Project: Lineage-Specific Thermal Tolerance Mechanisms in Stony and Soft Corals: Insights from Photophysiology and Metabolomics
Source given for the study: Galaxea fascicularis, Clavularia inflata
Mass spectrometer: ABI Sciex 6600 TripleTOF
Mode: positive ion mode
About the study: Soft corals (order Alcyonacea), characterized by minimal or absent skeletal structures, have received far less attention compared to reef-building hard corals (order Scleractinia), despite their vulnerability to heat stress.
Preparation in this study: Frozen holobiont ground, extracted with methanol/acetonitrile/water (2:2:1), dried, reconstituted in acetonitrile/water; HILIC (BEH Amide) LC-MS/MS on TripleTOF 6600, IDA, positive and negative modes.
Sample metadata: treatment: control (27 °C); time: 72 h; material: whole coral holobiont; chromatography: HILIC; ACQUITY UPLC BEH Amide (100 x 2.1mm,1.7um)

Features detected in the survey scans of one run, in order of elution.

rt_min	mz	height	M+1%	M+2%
0.91	298.103	1.5e7	12	-
0.91	363.290	7.3e6	-	-
0.91	362.327	5.9e6	-	-
0.91	748.542	4.9e6	-	-
0.91	340.114	4.8e6	-	-
0.91	322.103	3.2e6	-	-
0.91	444.161	2.8e6	-	-
0.91	818.505	2.3e6	-	-
0.91	631.436	2.2e6	-	-
0.91	533.199	1.5e6	-	-
0.92	347.258	6.9e6	25	-
0.92	249.185	5.1e6	-	-
0.92	273.108	4.0e6	-	-
0.92	588.412	3.8e6	-	-
0.92	820.599	3.5e6	52	-
0.92	295.238	3.0e6	-	-
0.92	231.174	2.9e6	-	-
0.92	605.421	2.9e6	-	-
0.92	179.143	2.8e6	-	-
0.92	295.190	2.6e6	-	-
0.92	181.122	2.5e6	-	-
0.92	405.261	2.2e6	-	-
0.92	195.138	1.7e6	-	-
0.92	343.114	1.3e6	-	-
0.92	163.112	1.3e6	-	-
0.92	273.185	1.0e6	-	-
0.93	225.087	5.2e6	-	-
0.93	179.045	4.4e6	-	-
0.93	165.030	2.8e6	-	-
0.93	151.050	1.9e6	-	-
0.93	266.114	1.8e6	-	-
0.93	379.285	1.7e6	-	-
0.93	316.103	1.6e6	-	-
0.94	189.087	5.7e6	-	-
0.94	293.211	4.8e6	-	-
0.94	321.279	4.7e6	-	-
0.94	251.201	2.8e6	-	-
0.94	411.190	2.7e6	-	-
0.94	389.267	2.6e6	-	-
0.94	373.274	1.7e6	-	-
0.94	176.985	1.6e6	-	-
0.94	174.987	1.5e6	-	-
0.94	465.242	1.3e6	-	-
0.94	956.556	1.3e6	-	-
0.94	336.262	1.2e6	-	-
0.94	542.198	1.2e6	-	-
0.95	331.263	1.2e7	23	-
0.95	369.264	6.2e6	-	-
0.95	303.268	3.8e6	-	-
0.95	792.568	3.6e6	-	-
0.95	473.177	2.4e6	-	-
0.95	329.248	2.3e6	-	-
0.95	600.241	1.5e6	-	-
0.95	946.550	1.5e6	-	-
0.95	293.284	1.3e6	-	-
0.95	291.195	1.2e6	-	-
0.96	864.625	1.8e6	-	-
0.96	496.265	1.8e6	-	-
0.96	371.109	1.6e6	-	-
0.96	275.201	1.3e6	-	-
0.96	582.364	1.3e6	-	-
0.96	151.087	1.1e6	-	-
0.97	365.269	1.5e7	28	-
0.97	430.183	8.6e6	-	-
0.97	344.145	6.3e6	16	-
0.97	569.384	2.9e6	31	-
0.97	456.198	2.5e6	-	-
0.97	784.295	1.6e6	-	-
0.97	304.123	1.4e6	-	-
0.97	207.124	1.2e6	-	-
0.97	191.154	1.1e6	-	-
0.98	850.610	1.4e7	42	14
0.98	434.322	1.0e7	45	-
0.98	464.239	4.3e6	-	-
0.98	403.284	4.3e6	35	-
0.98	261.108	4.1e6	-	-
0.98	425.808	3.7e6	54	-
0.98	574.432	3.7e6	42	-
0.98	97.040	3.5e6	-	-
0.98	171.076	2.8e6	-	-
0.98	239.061	2.0e6	-	-
0.98	618.459	1.9e6	-	-
0.98	243.098	1.6e6	-	-
0.98	596.414	1.5e6	-	-
0.98	311.237	1.5e6	-	-
0.98	292.129	1.3e6	-	-
0.98	478.255	1.2e6	-	-
0.99	355.248	1.0e7	25	-
0.99	321.243	7.5e6	22	-
0.99	452.239	6.1e6	31	-
0.99	429.203	5.8e6	-	-
0.99	219.098	5.3e6	-	-
0.99	429.373	5.3e6	34	-
0.99	353.269	4.6e6	23	-
0.99	417.202	3.6e6	-	-
0.99	428.365	2.6e6	-	-
0.99	561.417	2.2e6	-	-
0.99	626.425	1.7e6	-	-
0.99	205.122	1.5e6	-	-
0.99	366.166	1.3e6	-	-
0.99	673.265	1.2e6	-	-
0.99	413.120	1.2e6	-	-
0.99	419.256	1.0e6	-	-
1.01	612.409	1.5e7	34	-
1.01	168.066	1.4e7	9	-
1.01	590.427	1.3e7	42	-
1.01	126.055	1.2e7	-	-
1.01	317.134	7.3e6	15	-
1.01	237.064	6.7e6	-	-
1.01	100.076	4.6e6	-	-
1.01	338.135	4.4e6	-	-
1.01	228.087	4.2e6	-	-
1.01	108.045	2.6e6	-	-
1.01	836.594	2.0e6	-	-
1.01	305.134	1.6e6	-	-
1.01	417.297	1.5e6	-	-
1.02	257.124	4.0e6	-	-
1.02	235.092	2.3e6	-	-
1.02	498.172	1.9e6	-	-
1.02	227.103	1.8e6	-	-
1.02	463.343	1.6e6	-	-
1.02	204.100	1.6e6	-	-
1.02	281.125	1.6e6	-	-
1.03	560.416	1.6e6	-	-
1.03	371.258	1.2e6	-	-
1.04	456.335	1.1e7	59	-
1.04	894.636	9.1e6	48	15
1.04	339.253	6.1e6	25	-
1.04	447.822	3.6e6	-	-
1.04	245.113	3.0e6	-	-
1.04	528.183	1.8e6	-	-
1.04	659.246	1.6e6	-	-
1.05	438.358	7.6e6	34	-
1.05	289.103	5.3e6	-	-
1.05	397.295	3.1e6	-	-
1.05	79.021	2.6e6	-	-
1.05	408.151	1.5e6	-	-
1.05	880.622	1.2e6	-	-
1.05	163.087	1.2e6	-	-
1.05	406.353	1.1e6	-	-
1.05	597.241	1.1e6	-	-
1.05	918.556	1.0e6	-	-
1.06	317.211	1.0e7	20	-
1.06	137.071	6.6e6	-	-
1.06	253.145	3.3e6	-	-
1.06	304.263	2.4e6	-	-
1.06	449.326	1.7e6	-	-
1.06	474.198	1.3e6	-	-
1.06	374.390	1.2e6	-	-
1.06	676.233	1.1e6	-	-
1.06	438.157	1.1e6	-	-
1.07	356.352	1.1e7	24	-
1.07	482.395	5.2e6	-	-
1.07	138.103	3.5e6	-	-
1.07	485.356	2.1e6	-	-
1.07	254.153	1.2e6	-	-
1.08	546.400	1.3e7	35	-
1.08	351.217	1.1e7	25	-
1.08	315.196	8.3e6	23	-
1.08	333.206	8.2e6	24	-
1.08	938.662	4.1e6	55	-
1.08	469.835	3.6e6	61	-
1.08	784.632	2.9e6	-	-
1.08	373.199	2.1e6	-	-
1.08	781.639	1.5e6	-	-
1.08	572.504	1.5e6	-	-
1.08	302.220	1.3e6	-	-
1.08	296.124	1.3e6	-	-
1.08	355.114	1.1e6	-	-
1.09	568.382	4.6e6	-	-
1.09	293.211	2.1e6	-	-
1.09	497.225	2.0e6	-	-
1.09	481.201	1.9e6	-	-
1.09	453.150	1.8e6	-	-
1.09	134.081	1.6e6	-	-
1.09	360.375	1.3e6	-	-
1.09	884.555	1.2e6	-	-
1.09	332.267	1.2e6	-	-
1.09	734.557	1.0e6	-	-
1.10	604.567	6.9e6	40	-
1.10	305.211	4.6e6	-	-
1.10	430.190	3.5e6	-	-
1.10	139.087	3.1e6	-	-
1.10	435.324	2.5e6	-	-
1.10	249.185	1.7e6	-	-
1.10	456.388	1.5e6	-	-
1.10	515.319	1.1e6	-	-
1.10	452.351	1.1e6	-	-
1.12	368.288	7.2e6	-	-
1.12	421.308	5.8e6	26	-
1.12	780.635	3.0e6	-	-
1.12	126.103	1.9e6	-	-
1.12	178.109	1.8e6	-	-
1.12	321.279	1.6e6	-	-
1.12	303.268	1.4e6	-	-
1.12	438.224	1.4e6	-	-
1.12	283.206	1.3e6	-	-
1.12	320.230	1.2e6	-	-
1.12	566.346	1.2e6	-	-
1.12	251.201	1.1e6	-	-
1.12	465.346	1.1e6	-	-
1.13	448.321	2.8e6	-	-
1.13	466.182	2.4e6	-	-
1.13	471.340	2.3e6	-	-
1.13	402.394	1.8e6	-	-
1.13	451.256	1.7e6	-	-
1.13	175.087	1.5e6	-	-
1.13	117.070	1.4e6	-	-
1.13	348.262	1.3e6	-	-
1.13	550.253	1.3e6	-	-
1.13	922.356	1.1e6	-	-
1.14	155.010	1.5e7	-	-
1.14	429.274	1.5e7	27	-
1.14	813.577	9.3e6	46	-
1.14	438.335	5.7e6	22	-
1.14	752.603	5.6e6	49	-
1.14	378.166	4.9e6	-	-
1.14	586.556	4.6e6	44	-
1.14	455.385	3.8e6	-	-
1.14	123.055	3.3e6	-	-
1.14	195.123	2.9e6	-	-
1.14	507.371	2.6e6	-	-
1.14	450.335	2.5e6	-	-
1.14	359.220	2.1e6	-	-
1.14	536.291	1.8e6	-	-
1.14	806.614	1.7e6	-	-
1.14	450.187	1.7e6	-	-
1.14	785.634	1.5e6	-	-
1.14	698.261	1.5e6	-	-
1.14	468.379	1.5e6	-	-
1.14	345.242	1.4e6	-	-
1.14	494.177	1.3e6	-	-
1.14	269.226	1.3e6	-	-
1.14	572.540	1.3e6	-	-
1.14	161.096	1.3e6	-	-
1.14	187.107	1.3e6	-	-
1.14	794.651	1.2e6	-	-
1.14	133.101	1.2e6	-	-
1.14	198.103	1.0e6	-	-
1.15	451.330	4.3e6	-	-
1.15	415.259	3.3e6	-	-
1.15	799.562	3.0e6	52	-
1.15	495.296	2.7e6	-	-
1.15	293.161	2.5e6	-	-
1.15	175.148	1.7e6	-	-
1.15	445.248	1.5e6	-	-
1.15	145.101	1.1e6	-	-
1.16	410.303	6.5e6	-	-
1.16	982.689	1.9e6	-	-
1.16	738.588	1.7e6	-	-
1.16	483.399	1.6e6	-	-
1.16	644.231	1.5e6	-	-
1.16	213.164	1.3e6	-	-
1.16	531.336	1.3e6	-	-
1.16	334.246	1.2e6	-	-
1.17	374.363	5.5e6	-	-
1.17	369.264	3.6e6	-	-
1.17	491.848	3.4e6	52	-
1.17	601.520	1.8e6	-	-
1.17	724.572	1.6e6	-	-
1.17	494.283	1.4e6	-	-
1.17	528.208	1.3e6	-	-
1.17	441.369	1.2e6	-	-
1.17	618.582	1.1e6	-	-
1.18	512.188	4.9e6	31	-
1.18	427.353	3.5e6	-	-
1.18	590.551	2.1e6	-	-
1.18	276.269	2.0e6	-	-
1.18	493.354	1.9e6	66	-
1.18	549.508	1.8e6	-	-
1.18	769.278	1.5e6	-	-
1.18	190.134	1.1e6	-	-
1.19	593.277	7.9e6	41	-
1.19	306.134	6.3e6	-	-
1.19	396.287	2.7e6	-	-
1.19	413.155	2.6e6	-	-
1.19	164.082	1.5e6	-	-
1.19	110.097	1.5e6	-	-
1.19	401.243	1.5e6	-	-
1.19	204.124	1.1e6	-	-
1.20	710.557	1.2e7	44	-
1.20	164.118	2.1e6	-	-
1.20	529.383	2.0e6	-	-
1.20	127.073	1.6e6	-	-
1.20	372.177	1.3e6	-	-
1.21	346.332	7.3e6	24	-
1.21	355.248	6.8e6	26	-
1.21	363.252	2.9e6	-	-
1.21	458.177	1.3e6	-	-
1.23	454.365	5.0e6	-	-
1.23	239.149	4.9e6	-	-
1.23	548.504	4.3e6	-	-
1.23	488.214	3.2e6	-	-
1.23	513.861	2.7e6	57	-
1.23	185.082	2.2e6	-	-
1.23	478.255	1.3e6	-	-
1.23	203.129	1.2e6	-	-
1.23	177.088	1.1e6	-	-
1.24	164.093	3.2e6	-	-
1.24	94.065	3.2e6	-	-
1.24	137.107	2.7e6	-	-
1.24	530.493	2.5e6	45	-
1.24	784.525	2.4e6	-	-
1.24	750.549	1.5e6	-	-
1.24	146.071	1.4e6	-	-
1.24	152.082	1.2e6	-	-
1.24	590.463	1.0e6	-	-
1.24	336.239	1.0e6	-	-
1.25	878.569	1.2e7	-	-
1.25	277.180	4.9e6	-	-
1.25	758.593	3.0e6	-	-
1.25	760.608	2.7e6	55	-
1.25	508.327	2.1e6	-	-
1.25	515.367	1.9e6	66	-
1.25	728.568	1.7e6	-	-
1.25	290.211	1.5e6	-	-
1.25	390.358	1.2e6	-	-
1.25	673.234	1.1e6	-	-
1.25	703.269	1.1e6	-	-
1.26	256.264	5.5e6	-	-
1.26	565.245	2.4e6	-	-
1.26	272.258	1.6e6	-	-
1.26	398.399	1.5e6	-	-
1.26	608.257	1.2e6	-	-
1.26	455.367	1.1e6	-	-
1.27	576.447	1.3e7	39	-
1.27	400.415	1.2e7	28	-
1.27	185.092	7.0e6	-	-
1.27	696.541	5.2e6	63	-
1.27	842.284	2.0e6	-	-
1.27	551.395	1.7e6	-	-
1.27	535.874	1.5e6	-	-
1.27	614.403	1.4e6	-	-
1.27	988.563	1.2e6	-	-
1.27	154.098	1.2e6	-	-
1.27	243.098	1.2e6	-	-
1.28	734.593	1.5e7	49	22
1.28	879.573	6.9e6	36	-
1.28	333.129	4.9e6	-	-
1.28	429.150	2.6e6	-	-
1.28	782.508	2.1e6	51	-
1.28	534.489	1.8e6	-	-
1.28	730.563	1.2e6	-	-
1.29	732.578	6.4e6	48	-
1.29	933.808	1.3e6	-	-
1.29	215.129	1.3e6	-	-
1.29	689.255	1.2e6	-	-
1.29	785.527	1.1e6	-	-
1.30	544.387	1.3e7	55	-
1.30	370.368	3.3e6	-	-
1.30	384.383	2.0e6	-	-
1.31	919.792	2.2e6	65	-
1.32	562.432	4.9e6	36	-
1.32	74.060	4.1e6	-	-
1.32	706.562	2.5e6	51	-
1.32	187.072	1.7e6	-	-
1.32	136.112	1.5e6	-	-
1.32	596.413	1.5e6	-	-
1.32	162.998	1.3e6	-	-
1.34	584.414	6.9e6	39	-
1.34	126.091	1.8e6	-	-
1.34	571.202	1.8e6	-	-
1.34	215.104	1.8e6	-	-
1.34	990.578	1.6e6	-	-
1.34	165.091	1.3e6	-	-
1.34	165.139	1.1e6	-	-
1.35	202.109	1.8e6	-	-
1.35	560.416	1.6e6	-	-
1.35	537.379	1.5e6	77	-
1.35	710.594	1.5e6	-	-
1.35	204.124	1.3e6	-	-
1.35	168.113	1.0e6	-	-
1.36	891.760	1.8e6	-	-
1.36	126.066	1.7e6	-	-
1.36	573.408	1.4e6	-	-
1.36	286.310	1.1e6	-	-
1.36	295.093	1.1e6	-	-
1.36	109.029	1.1e6	-	-
1.37	283.175	2.5e6	-	-
1.37	978.527	1.3e6	-	-
1.38	974.582	1.2e7	-	-
1.38	300.203	1.7e6	-	-
1.38	227.104	1.1e6	-	-
1.38	165.077	1.0e6	-	-
1.39	566.401	7.8e6	60	-
1.39	973.572	5.8e6	-	-
1.39	979.538	2.8e6	62	-
1.39	586.372	2.7e6	-	-
1.39	151.123	2.7e6	-	-
1.39	176.093	2.5e6	-	-
1.39	207.138	1.8e6	-	-
1.39	291.272	1.6e6	-	-
1.39	813.298	1.3e6	-	-
1.39	684.578	1.2e6	-	-
1.39	206.091	1.2e6	-	-
1.39	592.452	1.0e6	-	-
1.40	299.201	4.8e6	-	-
1.40	977.524	2.4e6	-	-
1.40	954.558	1.9e6	-	-
1.40	127.058	1.4e6	-	-
